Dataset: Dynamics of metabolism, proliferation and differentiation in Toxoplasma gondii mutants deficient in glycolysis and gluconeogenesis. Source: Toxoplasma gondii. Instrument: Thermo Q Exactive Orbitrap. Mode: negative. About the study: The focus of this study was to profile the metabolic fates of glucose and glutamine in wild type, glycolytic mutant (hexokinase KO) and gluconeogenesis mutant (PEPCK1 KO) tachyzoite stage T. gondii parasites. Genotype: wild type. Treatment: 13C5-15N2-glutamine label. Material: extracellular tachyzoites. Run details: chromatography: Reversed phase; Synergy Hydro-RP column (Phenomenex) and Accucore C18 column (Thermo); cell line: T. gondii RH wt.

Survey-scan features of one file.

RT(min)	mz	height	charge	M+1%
1.46	368.890	1.1e6	-	-
1.46	254.927	8.2e5	-	-
1.46	436.877	7.4e5	-	-
1.46	578.870	6.1e5	-	-
1.46	376.904	5.6e5	-	-
1.46	420.900	5.3e5	-	-
1.46	322.914	5.0e5	-	-
1.46	232.944	4.8e5	-	-
1.46	702.976	4.8e5	-	-
1.46	425.039	4.7e5	-	-
1.46	264.935	4.3e5	-	-
1.46	306.919	3.3e6	1	7
1.46	431.026	3.1e6	1	12
1.46	238.931	3.1e6	-	-
1.46	374.907	1.8e6	-	-
1.46	499.013	1.8e6	1	15
1.46	442.895	1.5e6	-	-
1.46	352.912	1.5e6	1	19
1.46	216.937	1.4e6	1	13
1.46	284.925	1.2e6	1	11
1.46	567.001	1.2e6	-	-
1.46	240.929	1.1e6	-	-
1.46	300.903	9.3e5	-	-
1.46	232.915	8.8e5	-	-
1.46	510.882	8.4e5	-	-
1.46	634.989	7.9e5	-	-
1.46	300.049	6.9e5	-	-
1.46	500.854	6.4e5	-	-
1.46	288.048	6.4e5	-	-
1.46	409.031	5.1e5	-	-
1.46	425.009	4.5e5	1	31
1.46	502.851	4.0e5	-	-
1.46	390.882	3.9e5	-	-
1.46	568.998	3.9e5	-	-
1.46	492.997	3.8e5	-	-
1.46	458.869	3.8e5	-	-
1.46	560.985	3.7e5	-	-
1.47	164.926	2.3e6	-	-
1.47	164.956	1.4e6	-	-
1.47	432.866	7.1e5	-	-
1.47	556.972	7.0e5	-	-
1.47	623.120	5.0e5	-	-
1.47	342.884	4.6e5	-	-
1.47	322.894	4.4e5	-	-
1.47	434.863	4.4e5	-	-
1.47	447.000	4.3e5	-	-
1.47	624.960	4.1e5	-	-
1.47	166.924	8.2e5	-	-
1.47	312.885	4.4e5	-	-
1.47	358.861	4.1e5	-	-
1.48	488.985	1.0e6	-	-
1.48	490.982	7.9e5	-	-
1.48	490.825	4.3e5	-	-
1.48	296.891	2.4e6	-	-
1.48	364.878	1.1e6	-	-
1.48	558.969	4.2e5	-	-
1.48	290.874	3.7e5	-	-
1.49	363.038	4.5e6	1	11
1.49	148.949	2.1e6	1	15
1.49	170.943	1.4e6	-	-
1.49	154.898	8.5e5	-	-
1.49	244.897	7.3e5	-	-
1.49	366.875	6.8e5	-	-
1.49	548.940	5.8e5	-	-
1.49	422.837	5.5e5	-	-
1.49	274.896	5.3e5	-	-
1.49	482.950	5.1e5	-	-
1.49	424.834	4.7e5	-	-
1.49	302.857	4.1e5	-	-
1.49	346.007	3.8e5	-	-
1.49	416.802	3.7e5	-	-
1.49	356.846	8.6e5	-	-
1.49	138.920	6.3e5	-	-
1.49	140.917	6.2e5	-	-
1.49	546.944	5.8e5	-	-
1.49	236.866	5.8e5	-	-
1.49	404.776	5.1e5	-	-
1.49	292.828	4.8e5	-	-
1.50	102.956	5.0e6	-	-
1.50	420.997	2.8e6	-	-
1.50	230.900	1.4e6	-	-
1.50	234.869	8.5e5	-	-
1.50	156.895	6.0e5	-	-
1.50	540.908	5.0e5	-	-
1.50	598.867	4.5e5	-	-
1.50	294.825	4.0e5	-	-
1.50	288.859	2.6e6	-	-
1.50	228.903	2.3e6	-	-
1.50	104.953	2.3e6	-	-
1.50	422.994	2.0e6	-	-
1.50	298.888	1.6e6	-	-
1.50	160.915	1.3e6	-	-
1.50	538.912	9.1e5	-	-
1.50	346.818	9.1e5	-	-
1.50	294.804	8.9e5	-	-
1.50	336.789	8.8e5	-	-
1.50	290.856	8.4e5	-	-
1.50	162.912	8.4e5	-	-
1.50	354.849	8.2e5	-	-
1.50	304.833	6.7e5	-	-
1.50	212.839	6.5e5	-	-
1.50	414.805	6.3e5	-	-
1.50	338.786	5.9e5	-	-
1.50	412.808	5.4e5	-	-
1.50	596.870	5.0e5	-	-
1.50	472.764	4.0e5	-	-
1.50	402.780	3.9e5	-	-
1.50	282.824	3.8e5	-	-
1.50	244.877	3.8e5	-	-
1.50	118.930	3.7e5	-	-
1.50	305.079	6.2e7	1	9
1.50	278.830	2.8e6	-	-
1.50	276.833	2.3e6	-	-
1.50	280.827	1.6e6	-	-
1.50	478.956	1.3e6	-	-
1.50	633.149	1.2e6	1	24
1.50	213.085	9.9e5	-	-
1.50	292.807	6.8e5	-	-
1.50	389.041	6.3e5	-	-
1.50	480.142	6.2e5	-	-
1.50	405.180	5.7e5	-	-
1.50	312.865	5.2e5	-	-
1.50	773.228	5.2e5	-	-
1.50	649.123	5.1e5	-	-
1.50	222.049	4.8e5	-	-
1.50	172.022	4.7e5	-	-
1.50	504.959	4.5e5	-	-
1.50	172.941	4.5e5	-	-
1.51	497.173	2.7e7	1	19
1.51	238.094	1.6e7	1	9
1.51	513.147	5.1e6	1	20
1.51	220.060	4.9e6	-	-
1.51	321.053	4.5e6	1	9
1.51	565.161	3.5e6	1	22
1.51	581.135	1.2e6	-	-
1.51	757.254	8.4e5	1	27
1.51	379.012	7.2e5	-	-
1.51	302.836	6.9e5	-	-
1.51	145.097	6.5e5	-	-
1.51	414.144	5.9e5	-	-
1.51	825.242	4.9e5	-	-
1.51	394.748	4.0e5	-	-
1.51	446.120	3.7e5	-	-
1.52	286.862	2.6e6	-	-
1.52	220.871	1.6e6	-	-
1.52	218.874	1.6e6	-	-
1.52	335.978	7.1e5	-	-
1.52	222.868	5.6e5	-	-
1.52	496.927	5.2e5	-	-
1.52	296.801	5.0e5	-	-
1.52	604.813	4.8e5	-	-
1.52	348.814	4.7e5	-	-
1.52	334.792	4.7e5	-	-
1.52	396.745	4.4e5	-	-
1.52	362.792	4.4e5	-	-
1.52	352.763	4.3e5	-	-
1.52	462.735	4.1e5	-	-
1.52	314.862	4.1e5	-	-
1.52	337.975	4.1e5	-	-
1.52	430.779	4.0e5	-	-
1.52	552.889	4.0e5	-	-
1.52	417.903	3.9e5	-	-
1.52	454.704	3.8e5	-	-
1.52	150.886	2.0e6	-	-
1.52	480.952	1.5e6	-	-
1.52	426.942	1.2e6	-	-
1.52	282.778	7.4e5	-	-
1.52	536.915	7.3e5	-	-
1.52	344.820	6.8e5	-	-
1.52	263.097	6.6e5	-	-
1.52	436.971	6.6e5	-	-
1.52	546.854	5.5e5	-	-
1.52	420.750	3.9e5	-	-
1.53	311.024	2.5e6	-	-
1.53	210.842	1.3e6	-	-
1.53	354.013	7.1e5	-	-
1.53	326.760	6.5e5	-	-
1.53	365.889	5.2e5	-	-
1.53	110.898	4.5e5	-	-
1.53	612.844	3.8e5	-	-
1.53	443.864	3.7e5	-	-
1.53	181.071	4.5e6	1	7
1.53	186.038	3.4e6	-	-
1.53	247.974	1.1e6	-	-
1.53	208.845	1.1e6	-	-
1.53	242.029	9.9e5	-	-
1.53	299.988	8.6e5	-	-
1.53	488.895	8.5e5	-	-
1.53	278.019	8.5e5	-	-
1.53	544.857	7.8e5	-	-
1.53	227.077	5.5e5	-	-
1.53	554.886	5.5e5	-	-
1.53	602.816	5.1e5	-	-
1.53	438.968	5.0e5	-	-
1.53	494.930	4.4e5	-	-
1.53	729.008	4.4e5	-	-
1.53	178.006	4.1e5	-	-
1.53	413.968	3.9e5	-	-
1.53	342.734	3.7e5	-	-
1.54	174.041	1.9e6	-	-
1.54	486.898	1.3e6	-	-
1.54	313.021	1.1e6	-	-
1.54	266.088	9.1e5	-	-
1.54	357.947	5.6e5	-	-
1.54	609.996	4.0e5	-	-
1.54	327.946	6.4e5	-	-
1.54	578.291	5.9e5	-	-
1.54	394.106	5.2e5	-	-
1.54	378.132	6.3e6	1	11
1.54	428.939	1.3e6	-	-
1.54	220.047	1.2e6	-	-
1.54	259.091	5.1e5	-	-
1.54	220.082	4.0e5	-	-
1.54	376.168	4.0e5	-	-
1.55	210.018	1.0e7	-	-
1.55	268.801	4.3e6	-	-
1.55	233.997	2.5e6	-	-
1.55	298.051	1.4e6	-	-
1.55	370.980	1.0e6	-	-
1.55	407.874	8.6e5	-	-
1.55	108.901	7.1e5	-	-
1.55	293.113	6.8e5	-	-
1.55	671.050	5.9e5	-	-
1.55	209.015	5.2e5	-	-
1.55	225.992	4.5e5	-	-
1.55	409.871	4.4e5	-	-
1.55	471.927	4.2e5	-	-
1.55	205.001	4.1e5	-	-
1.55	644.800	3.9e5	-	-
1.55	410.968	3.4e6	1	11
1.55	152.883	1.9e6	-	-
1.55	347.918	1.1e6	-	-
1.55	349.915	1.0e6	-	-
1.55	673.047	6.5e5	-	-
1.55	190.046	5.4e5	-	-
1.55	209.021	5.0e5	-	-
1.55	552.038	4.6e5	-	-
1.55	230.997	4.0e5	-	-
1.55	481.807	3.9e5	-	-
1.55	231.003	3.8e5	-	-
1.56	232.000	6.7e6	-	-
1.56	210.031	5.6e6	-	-
1.56	212.015	3.2e6	-	-
1.56	289.959	3.2e6	-	-
1.56	291.956	2.0e6	-	-
1.56	188.049	1.6e6	-	-
1.56	368.983	1.4e6	-	-
1.56	325.949	7.9e5	-	-
1.56	530.880	7.8e5	-	-
1.56	526.885	7.5e5	-	-
1.56	267.978	7.0e5	-	-
1.56	151.075	5.3e5	-	-
1.56	327.135	4.8e5	-	-
1.56	249.972	4.5e5	-	-
1.56	660.774	4.2e5	-	-
1.56	181.965	4.1e5	-	-
1.56	584.844	3.9e5	-	-
1.56	295.050	4.5e7	-	-
1.56	353.009	6.2e6	-	-
1.56	412.154	4.4e6	1	11
1.56	355.006	4.3e6	-	-
1.56	134.048	4.3e6	-	-
1.56	470.924	3.0e6	-	-
1.56	270.798	2.7e6	-	-
1.56	266.804	2.6e6	-	-
1.56	468.927	2.4e6	1	11
1.56	212.028	1.7e6	-	-
1.56	555.132	1.6e6	1	25
1.56	414.962	1.2e6	1	18
1.56	284.775	1.2e6	-	-
1.56	528.883	1.2e6	-	-
1.56	269.987	1.1e6	-	-
1.56	364.117	9.7e5	-	-
1.56	459.186	9.2e5	-	-
1.56	484.901	8.7e5	-	-
1.56	492.082	8.6e5	-	-
1.56	305.933	8.5e5	-	-
1.56	299.043	7.7e5	-	-
1.56	164.038	6.2e5	-	-
1.56	363.892	5.6e5	-	-
1.56	542.860	5.0e5	-	-
1.56	349.091	4.9e5	-	-
1.56	607.999	4.8e5	-	-
1.56	528.072	4.4e5	-	-
1.56	351.912	4.3e5	-	-
1.56	380.128	4.3e5	-	-
1.56	474.918	4.1e5	-	-
1.56	324.763	3.9e5	-	-
1.56	762.714	3.8e5	-	-
1.57	613.091	1.1e6	1	26
1.57	272.795	8.9e5	-	-
1.57	586.841	6.8e5	-	-
1.57	328.757	6.3e5	-	-
1.57	307.930	6.1e5	-	-
1.57	405.877	6.0e5	-	-
1.57	417.156	6.0e5	-	-
1.57	209.081	5.4e5	-	-
1.57	346.056	5.1e5	-	-
1.57	731.005	5.1e5	-	-
1.57	778.688	4.4e5	-	-
1.57	629.064	4.4e5	-	-
1.57	384.719	3.8e5	-	-
1.57	689.020	3.8e5	-	-
1.57	421.851	3.7e5	-	-
1.57	151.055	2.5e6	-	-
1.57	267.990	1.6e6	-	-
1.57	470.098	1.1e6	-	-
1.57	472.968	9.1e5	-	-
1.57	357.003	8.9e5	-	-
1.57	384.089	5.7e5	-	-
1.57	133.026	5.7e5	-	-
1.57	465.832	5.5e5	-	-
1.57	294.001	5.1e5	-	-
1.57	430.936	5.1e5	-	-
1.57	423.848	4.6e5	-	-
1.57	251.115	4.2e5	-	-
1.58	237.091	1.9e8	-	-
1.58	152.072	3.2e7	-	-
1.58	297.047	1.6e7	-	-
1.58	239.087	8.7e6	-	-
1.58	256.059	8.0e6	1	8
1.58	154.061	5.1e6	-	-
1.58	458.182	4.9e6	-	-
1.58	195.050	4.2e6	1	7
1.58	217.048	4.2e6	1	6
1.58	118.050	4.0e6	-	-
1.58	296.054	3.7e6	-	-
1.58	215.033	2.0e6	-	-
1.58	151.068	2.0e6	-	-
1.58	322.069	1.9e6	-	-
1.58	124.006	1.8e6	-	-
1.58	419.171	1.7e6	1	18
1.58	176.009	1.2e6	-	-
1.58	434.123	1.2e6	-	-
1.58	139.984	1.1e6	-	-
1.58	327.109	7.5e5	-	-
1.58	550.041	7.3e5	-	-
1.58	217.030	6.4e5	-	-
1.58	166.017	6.1e5	-	-
1.58	245.043	6.0e5	-	-
1.58	179.055	4.3e5	-	-
1.58	267.066	4.1e5	-	-
1.58	134.061	1.5e6	-	-
1.58	238.089	1.1e6	-	-
1.58	470.114	8.3e5	-	-
1.58	588.838	5.7e5	-	-
1.58	151.062	2.3e6	-	-
1.58	472.921	1.6e6	-	-
1.58	412.141	1.2e6	-	-
1.58	150.052	6.8e5	-	-
1.58	154.880	6.8e5	-	-
1.58	530.927	5.2e5	-	-
1.59	312.096	9.4e5	-	-
1.60	504.189	4.4e6	1	22
1.60	356.010	5.1e5	-	-
1.60	152.059	4.7e7	-	-
1.60	147.042	1.8e6	-	-
1.60	185.093	1.4e6	-	-
1.60	481.162	1.2e6	-	-
1.60	219.045	1.0e6	-	-
1.60	199.969	7.9e5	-	-
1.60	286.071	6.3e5	-	-
1.60	390.172	5.1e5	-	-
1.60	282.085	4.3e5	-	-
1.60	303.051	4.2e5	-	-
1.60	301.107	3.8e5	-	-
1.61	302.066	2.0e7	1	11
1.61	211.108	3.9e6	1	10
1.61	201.088	3.5e6	1	15
1.61	279.039	2.6e6	1	10
1.61	475.191	2.0e6	-	-
1.61	137.040	1.8e6	-	-
1.61	215.103	1.7e6	-	-
1.61	171.077	1.7e6	-	-
1.61	146.045	1.6e6	-	-
1.61	229.083	1.3e6	-	-
1.61	485.193	1.2e6	-	-
1.61	306.076	1.1e6	-	-
1.61	319.032	8.9e5	-	-
1.61	401.146	8.2e5	-	-
1.61	267.074	7.4e5	-	-
1.61	281.055	7.3e5	-	-
1.61	243.062	7.1e5	-	-
1.61	291.037	6.5e5	-	-
1.61	244.094	5.4e5	-	-
1.61	269.055	5.2e5	-	-
1.61	334.126	4.8e5	-	-
1.61	180.066	4.8e5	-	-
1.61	303.063	3.9e5	-	-
1.61	228.099	3.8e5	-	-
1.61	341.014	3.7e5	-	-
1.61	233.078	2.8e7	1	8
1.61	247.094	1.6e7	1	9
1.61	217.083	1.4e7	1	9
1.61	261.073	1.4e7	1	9
1.61	203.067	7.9e6	1	8
1.61	275.089	5.7e6	-	-
1.61	137.027	5.5e6	-	-
1.61	187.072	4.2e6	1	7
1.61	274.105	3.5e6	1	13
